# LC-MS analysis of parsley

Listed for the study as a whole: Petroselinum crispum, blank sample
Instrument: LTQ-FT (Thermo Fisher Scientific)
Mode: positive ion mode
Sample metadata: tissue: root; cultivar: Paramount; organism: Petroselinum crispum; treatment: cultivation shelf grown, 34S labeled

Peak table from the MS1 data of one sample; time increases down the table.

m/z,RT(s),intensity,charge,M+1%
631.113,5919,1.9e4,-,-
547.367,5919,1.3e4,-,-
665.425,5923,2.7e4,-,-
398.180,5923,2.4e4,-,-
710.477,5923,1.6e4,-,-
619.448,5928,3.4e4,-,-
561.197,5928,2.2e4,-,-
693.377,5928,2.0e4,-,-
709.355,5928,1.9e4,-,-
794.420,5932,8.0e4,1,45
635.411,5935,2.4e4,-,-
665.326,5935,1.6e4,-,-
621.396,5943,2.4e4,-,-
271.060,5943,1.3e4,-,-
603.413,5946,2.7e4,-,-
705.531,5946,2.4e4,-,-
371.101,5951,2.8e4,-,-
615.408,5951,2.2e4,-,-
605.419,5951,2.1e4,-,-
344.258,5955,5.1e4,-,-
599.410,5959,1.5e5,-,-
681.451,5959,7.1e4,-,-
1073.841,5959,4.3e4,-,-
233.044,5963,1.6e5,-,-
614.310,5963,1.2e5,-,-
1312.080,5963,7.6e4,-,-
430.318,5963,4.7e4,-,-
653.587,5963,4.3e4,-,-
291.158,5963,4.2e4,-,-
1009.817,5967,1.7e5,-,-
682.529,5967,1.7e5,-,-
494.378,5967,1.6e5,-,-
999.782,5967,1.4e5,1,64
801.659,5967,1.4e5,1,51
679.524,5967,1.3e5,-,-
1027.829,5967,1.1e5,1,88
182.096,5967,9.5e4,-,-
1095.931,5967,9.2e4,-,-
561.198,5967,8.7e4,-,-
962.244,5967,8.6e4,-,-
196.112,5967,8.4e4,-,-
562.951,5967,8.1e4,-,-
614.740,5967,7.5e4,-,-
571.452,5967,6.4e4,-,-
1113.946,5967,6.4e4,-,-
519.211,5967,6.2e4,-,-
673.223,5967,6.0e4,-,-
520.462,5967,5.6e4,-,-
967.422,5967,5.2e4,-,-
748.649,5967,4.7e4,-,-
537.534,5967,4.4e4,-,-
1382.111,5967,4.3e4,-,-
518.089,5967,3.9e4,-,-
517.465,5967,2.7e4,-,-
941.718,5971,1.6e5,-,-
286.216,5971,1.5e5,-,-
937.863,5971,1.4e5,1,94
616.513,5971,9.7e4,1,51
227.179,5971,7.4e4,-,-
964.820,5971,7.3e4,-,-
328.287,5971,6.9e4,-,-
324.206,5971,6.6e4,-,-
954.869,5971,5.4e4,-,-
455.279,5971,5.2e4,-,-
663.455,5971,4.9e4,-,-
563.832,5971,4.6e4,-,-
310.310,5971,4.3e4,-,-
576.509,5971,3.7e4,-,-
651.145,5971,3.5e4,-,-
253.086,5971,3.4e4,-,-
644.589,5975,1.6e5,1,39
569.437,5975,1.5e5,-,-
372.329,5975,1.1e5,-,-
1124.116,5975,5.5e4,-,-
345.282,5975,4.8e4,-,-
520.714,5975,3.7e4,-,-
952.845,5980,1.4e5,1,73
657.566,5980,8.2e4,-,-
342.255,5980,7.6e4,-,-
600.415,5984,8.1e4,-,-
1288.195,5984,3.1e4,-,-
817.391,5987,7.8e4,-,-
337.274,5987,4.1e4,-,-
533.350,5987,2.8e4,-,-
961.843,5992,1.7e5,1,88
569.359,5992,7.8e4,-,-
610.184,5992,7.3e4,-,-
565.370,5992,2.1e4,-,-
612.182,6002,3.8e4,-,-
487.355,6002,2.9e4,-,-
516.421,6007,1.3e5,1,38
701.569,6007,6.3e4,-,-
1016.804,6007,4.6e4,-,-
1017.829,6007,3.0e4,-,-
954.851,6007,2.5e4,-,-
328.285,6010,9.2e4,-,-
229.195,6010,8.0e4,-,-
611.184,6010,5.2e4,-,-
967.409,6010,4.6e4,-,-
270.221,6010,3.2e4,-,-
